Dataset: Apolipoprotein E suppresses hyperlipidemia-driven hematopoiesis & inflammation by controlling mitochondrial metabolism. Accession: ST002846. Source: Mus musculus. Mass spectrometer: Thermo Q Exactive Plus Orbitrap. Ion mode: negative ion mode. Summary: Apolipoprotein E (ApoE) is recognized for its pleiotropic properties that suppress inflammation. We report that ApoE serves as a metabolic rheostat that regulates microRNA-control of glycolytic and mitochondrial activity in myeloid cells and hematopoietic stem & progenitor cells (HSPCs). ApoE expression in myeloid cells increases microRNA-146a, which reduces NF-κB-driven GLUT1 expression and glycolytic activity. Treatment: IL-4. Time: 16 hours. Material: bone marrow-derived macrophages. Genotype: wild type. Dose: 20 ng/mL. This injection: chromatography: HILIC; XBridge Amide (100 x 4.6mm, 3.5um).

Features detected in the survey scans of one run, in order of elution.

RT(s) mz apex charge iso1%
230 165.020 1.3e5 - -
232 287.187 1.1e6 - -
232 297.171 9.8e5 - -
232 301.203 8.6e5 - -
232 225.150 7.8e5 - -
232 325.166 7.2e5 - -
232 317.198 6.9e5 - -
232 299.187 6.6e5 - -
232 301.166 6.5e5 - -
232 311.152 5.9e5 - -
232 299.151 5.0e5 - -
232 207.071 4.7e5 - -
232 299.223 4.5e5 - -
232 129.020 4.3e5 - -
232 223.171 4.0e5 - -
232 293.140 3.9e5 - -
232 351.185 3.7e5 - -
232 251.142 3.7e5 - -
232 315.255 3.7e5 - -
232 327.182 3.5e5 - -
232 343.177 3.5e5 - -
232 327.218 3.4e5 - -
232 235.102 3.2e5 - -
232 101.061 2.9e5 - -
232 347.208 2.9e5 - -
232 329.198 2.8e5 - -
232 258.143 2.7e5 - -
232 223.134 2.7e5 - -
232 279.127 2.7e5 - -
232 193.018 2.3e5 - -
232 371.245 2.2e5 - -
232 341.198 2.1e5 - -
232 186.086 1.9e5 - -
232 241.072 1.8e5 - -
232 183.067 1.7e5 - -
233 217.108 1.3e6 - -
233 271.192 1.3e6 - -
233 259.119 1.2e6 - -
233 175.098 1.1e6 - -
233 197.119 1.0e6 - -
233 143.072 1.0e6 - -
233 231.088 1.0e6 - -
233 305.161 9.6e5 - -
233 242.177 9.2e5 - -
233 269.176 8.8e5 - -
233 247.155 8.3e5 - -
233 211.134 8.2e5 - -
233 179.072 8.2e5 - -
233 267.124 7.5e5 - -
233 303.182 7.4e5 - -
233 127.113 7.3e5 - -
233 248.060 7.3e5 - -
233 233.140 7.3e5 - -
233 219.124 7.2e5 - -
233 182.046 7.2e5 - -
233 271.119 6.9e5 - -
233 225.114 6.8e5 - -
233 251.133 6.8e5 - -
233 285.135 6.4e5 - -
233 261.171 6.3e5 - -
233 283.156 6.0e5 - -
233 156.996 5.8e5 - -
233 247.119 5.4e5 - -
233 203.093 5.3e5 - -
233 243.088 5.3e5 - -
233 349.133 5.1e5 - -
233 285.171 4.9e5 - -
233 321.184 4.9e5 - -
233 348.086 4.8e5 - -
233 303.146 4.8e5 - -
233 205.087 4.7e5 - -
233 275.114 4.6e5 - -
233 313.166 4.5e5 - -
233 283.119 4.5e5 - -
233 169.087 4.3e5 - -
233 149.061 4.3e5 - -
233 153.982 4.3e5 - -
233 331.177 4.2e5 - -
233 315.182 4.2e5 - -
233 267.197 4.2e5 - -
233 343.213 4.2e5 - -
233 161.082 4.1e5 - -
233 275.187 4.1e5 - -
233 200.093 4.0e5 - -
233 155.108 4.0e5 - -
233 317.162 3.9e5 - -
233 183.103 3.8e5 - -
233 289.203 3.8e5 - -
233 315.126 3.8e5 - -
233 329.162 3.7e5 - -
233 291.145 3.7e5 - -
233 319.177 3.7e5 - -
233 345.193 3.7e5 - -
233 153.092 3.5e5 - -
233 113.061 3.4e5 - -
233 301.239 3.4e5 - -
233 131.072 3.3e5 - -
233 345.229 3.2e5 - -
233 303.218 3.2e5 - -
233 125.097 3.2e5 - -
233 524.298 3.2e5 - -
233 195.066 3.2e5 - -
233 167.108 3.2e5 - -
233 233.103 3.1e5 - -
233 373.224 3.1e5 - -
233 223.111 3.0e5 - -
233 331.213 2.9e5 - -
233 315.145 2.9e5 - -
233 359.209 2.8e5 - -
233 301.130 2.7e5 - -
233 361.143 2.6e5 - -
233 229.072 2.6e5 - -
233 357.193 2.6e5 - -
233 263.150 2.6e5 - -
233 219.103 2.3e5 - -
233 391.180 2.3e5 - -
233 237.126 2.2e5 - -
233 371.208 2.0e5 - -
233 357.229 1.7e5 - -
233 297.102 1.7e5 - -
233 191.072 1.7e5 - -
233 234.077 1.7e5 - -
233 265.158 1.6e5 - -
233 117.056 1.4e5 - -
233 299.127 1.3e5 - -
235 155.035 1.0e6 - -
235 197.082 1.0e6 - -
235 126.936 7.2e5 - -
235 307.113 6.7e5 - -
235 217.072 4.9e5 - -
235 128.933 4.9e5 - -
235 173.046 3.7e5 - -
235 203.056 3.0e5 - -
235 269.106 2.7e5 - -
235 277.097 2.2e5 - -
235 253.107 2.0e5 - -
235 619.293 1.9e5 - -
235 297.137 1.7e5 - -
235 261.098 1.5e5 - -
235 219.088 1.4e5 - -
235 295.086 1.2e5 - -
235 127.040 9.8e4 - -
237 208.935 1.1e6 - -
237 189.077 4.6e5 - -
237 210.932 4.3e5 - -
237 205.109 1.5e5 - -
237 189.041 1.4e5 - -
238 169.929 5.5e5 - -
238 357.157 4.1e5 - -
238 327.087 2.1e5 - -
238 112.986 2.0e5 - -
238 135.971 2.0e5 - -
238 145.051 1.8e5 - -
238 283.029 1.1e5 - -
240 179.038 1.2e6 1 9
240 235.954 4.2e5 - -
240 119.947 4.2e5 - -
240 316.141 2.1e5 - -
240 223.020 1.9e5 - -
240 118.970 1.6e5 - -
240 160.912 1.5e5 - -
240 238.994 1.3e5 - -
240 332.136 1.1e5 - -
240 157.006 8.1e4 - -
240 120.017 7.3e4 - -
240 112.041 5.7e4 - -
242 156.002 3.4e5 - -
242 135.921 2.0e5 - -
242 234.976 2.0e5 - -
242 356.105 1.8e5 - -
242 143.021 1.2e5 - -
242 136.049 1.0e5 - -
242 307.028 9.2e4 - -
242 118.041 9.1e4 - -
242 236.971 8.4e4 - -
242 61.020 5.5e4 - -
244 180.088 7.1e4 - -
245 136.991 1.7e5 - -
245 62.000 1.3e5 - -
245 349.038 1.1e5 - -
245 169.878 1.1e5 - -
245 160.908 1.0e5 - -
247 217.879 3.6e5 - -
247 210.066 3.3e5 - -
247 209.838 3.2e5 - -
247 112.923 1.6e5 - -
247 156.005 1.4e5 - -
249 209.865 3.1e5 - -
249 68.014 2.1e5 - -
249 102.056 1.7e5 - -
249 117.075 1.2e5 - -
249 221.875 1.1e5 - -
249 118.030 6.0e4 - -
250 210.266 7.3e5 - -
250 209.963 6.4e5 - -
250 210.062 5.6e5 - -
250 159.919 3.0e5 - -
250 449.822 2.5e5 - -
250 74.025 2.1e5 - -
250 130.051 1.9e5 - -
250 149.995 1.8e5 - -
250 208.536 1.6e5 - -
250 244.003 1.6e5 - -
250 222.874 1.4e5 - -
250 244.041 1.3e5 - -
250 210.575 1.2e5 - -
250 209.325 1.1e5 - -
250 518.825 1.1e5 - -
250 142.041 1.1e5 - -
250 212.062 8.9e4 - -
250 243.944 8.6e4 - -
252 249.892 9.6e5 - -
252 156.913 5.6e5 - -
252 247.899 4.6e5 - -
252 209.636 3.2e5 - -
252 219.978 3.2e5 - -
252 163.956 3.1e5 - -
252 91.030 2.6e5 - -
252 241.899 2.0e5 - -
252 364.844 1.9e5 - -
252 244.296 1.9e5 - -
252 221.801 1.8e5 - -
252 82.030 1.6e5 - -
252 60.976 1.6e5 - -
252 224.872 1.6e5 - -
252 297.280 1.2e5 - -
252 359.079 1.2e5 - -
252 211.831 1.2e5 - -
252 106.041 1.1e5 - -
252 66.018 1.0e5 - -
252 219.875 9.9e4 - -
252 269.213 9.2e4 - -
252 105.019 8.6e4 - -
252 126.056 8.1e4 - -
254 143.992 1.3e6 - -
254 240.902 1.1e6 - -
254 209.936 7.1e5 - -
254 209.869 4.8e5 - -
254 243.910 3.7e5 - -
254 212.944 3.5e5 - -
254 206.975 3.3e5 - -
254 209.916 3.0e5 - -
254 204.000 2.7e5 - -
254 209.969 2.6e5 - -
254 250.892 2.6e5 - -
254 61.983 2.5e5 - -
254 396.088 1.6e5 - -
254 243.757 1.4e5 - -
254 550.772 1.3e5 - -
254 225.796 1.2e5 - -
254 635.753 1.1e5 - -
254 180.088 9.4e4 - -
254 164.072 9.2e4 - -
254 61.887 8.1e4 - -
255 213.951 6.4e5 - -
255 125.900 4.9e5 - -
255 209.966 4.0e5 - -
255 164.938 3.2e5 - -
255 61.938 2.2e5 - -
255 209.926 1.3e5 - -
255 222.953 1.3e5 - -
255 202.081 1.3e5 - -
255 182.046 1.0e5 - -
257 209.941 1.2e6 - -
257 62.985 5.5e5 - -
257 433.848 2.3e5 - -
259 148.970 2.1e5 - -
259 152.912 1.4e5 - -
259 417.874 1.2e5 - -
259 121.039 1.1e5 - -
259 211.374 1.0e5 - -
259 157.006 9.7e4 - -
259 156.129 9.3e4 - -
260 201.077 1.0e6 - -
260 61.937 6.3e5 - -
260 62.039 5.9e5 - -
260 61.970 5.7e5 - -
260 209.631 5.6e5 - -
260 212.955 5.4e5 - -
260 212.835 1.3e5 - -
260 62.089 1.1e5 - -
260 251.890 1.0e5 - -
260 212.268 9.2e4 - -
260 212.030 7.5e4 - -
260 137.025 6.1e4 - -
262 240.925 9.2e5 - -
262 248.894 6.5e5 - -
262 199.902 5.0e5 - -
262 242.920 3.9e5 - -
262 91.030 3.1e5 - -
262 246.902 2.8e5 - -
262 147.963 1.5e5 - -
262 116.080 1.2e5 - -
262 61.020 9.9e4 - -
262 201.900 9.5e4 - -
262 61.978 7.9e4 - -
262 151.914 6.8e4 - -
262 180.038 5.9e4 - -
264 62.002 5.5e5 - -
264 198.914 2.8e5 - -
264 250.057 2.5e5 - -
264 243.889 2.4e5 - -
264 124.041 2.2e5 - -
264 200.024 1.4e5 - -
264 214.833 1.3e5 - -
264 106.918 1.2e5 - -
265 162.914 7.5e5 1 12
265 130.992 1.4e5 - -
265 244.044 1.3e5 - -
265 212.063 7.9e4 - -
267 159.966 5.8e5 - -
267 115.921 3.8e5 - -
267 209.833 2.5e5 - -
267 159.887 1.8e5 - -
267 163.912 1.8e5 - -
267 200.910 1.7e5 - -
267 150.921 1.0e5 - -
267 253.889 7.5e4 - -
267 253.218 7.3e4 - -
267 243.795 6.3e4 - -
267 60.020 6.0e4 - -
269 207.067 3.6e5 - -
269 231.944 2.4e5 - -
269 186.906 1.1e5 - -
269 146.972 1.1e5 - -
269 116.921 7.7e4 - -
271 114.056 5.6e5 - -
271 131.091 2.6e5 - -
271 181.015 2.1e5 - -
271 161.885 9.4e4 - -
271 304.104 9.3e4 - -
271 651.727 7.5e4 - -
271 209.977 7.5e4 - -
272 226.000 4.1e5 - -
272 348.870 2.8e5 - -
272 61.994 2.5e5 - -
272 332.896 2.0e5 - -
272 130.059 1.1e5 - -
272 188.065 9.9e4 - -
272 211.831 5.1e4 - -
274 61.938 3.5e5 - -
274 61.975 3.0e5 - -
274 247.918 2.3e5 - -
274 534.799 1.6e5 - -
274 120.032 6.1e4 - -
276 159.919 3.1e5 - -
276 160.908 8.4e4 - -
276 109.041 6.7e4 - -
277 210.065 2.2e5 - -
277 151.061 5.1e4 - -
279 175.062 2.5e5 - -
279 61.983 2.0e5 - -
279 62.089 8.5e4 - -
279 243.502 8.2e4 - -
279 61.020 7.3e4 - -
279 170.046 5.7e4 - -
281 62.039 5.6e5 - -
281 61.970 3.7e5 - -
281 210.266 3.4e5 - -
281 134.897 2.3e5 - -
281 263.892 2.0e5 - -
281 248.974 1.6e5 - -
281 129.039 1.1e5 - -
281 146.960 8.3e4 - -
281 316.922 7.5e4 - -
281 307.027 5.5e4 - -
281 210.577 5.4e4 - -
283 219.007 3.1e5 - -
283 209.835 2.4e5 - -
283 304.079 1.6e5 - -
283 245.103 9.1e4 - -
284 61.990 7.4e5 - -
284 125.900 3.8e5 - -
284 61.983 2.0e5 - -
284 61.996 1.1e5 - -
284 157.977 7.4e4 - -
284 119.039 6.9e4 - -
286 66.018 8.8e4 - -
288 126.020 8.0e4 - -
288 119.030 7.4e4 - -
288 305.030 6.9e4 - -
288 619.779 6.4e4 - -
288 147.947 5.4e4 - -
289 223.799 2.2e5 - -
289 209.838 1.1e5 - -
289 134.900 9.9e4 - -
289 134.889 9.7e4 - -
289 354.087 8.3e4 - -
289 171.886 7.9e4 - -
289 359.079 6.8e4 - -
291 217.879 4.0e5 - -
291 225.796 1.1e5 - -
291 354.053 1.0e5 - -
291 211.134 9.3e4 - -
291 142.041 8.4e4 - -
291 141.023 7.0e4 - -
291 197.853 7.0e4 - -
291 285.208 6.8e4 - -
291 134.953 5.5e4 - -
291 114.921 5.1e4 - -
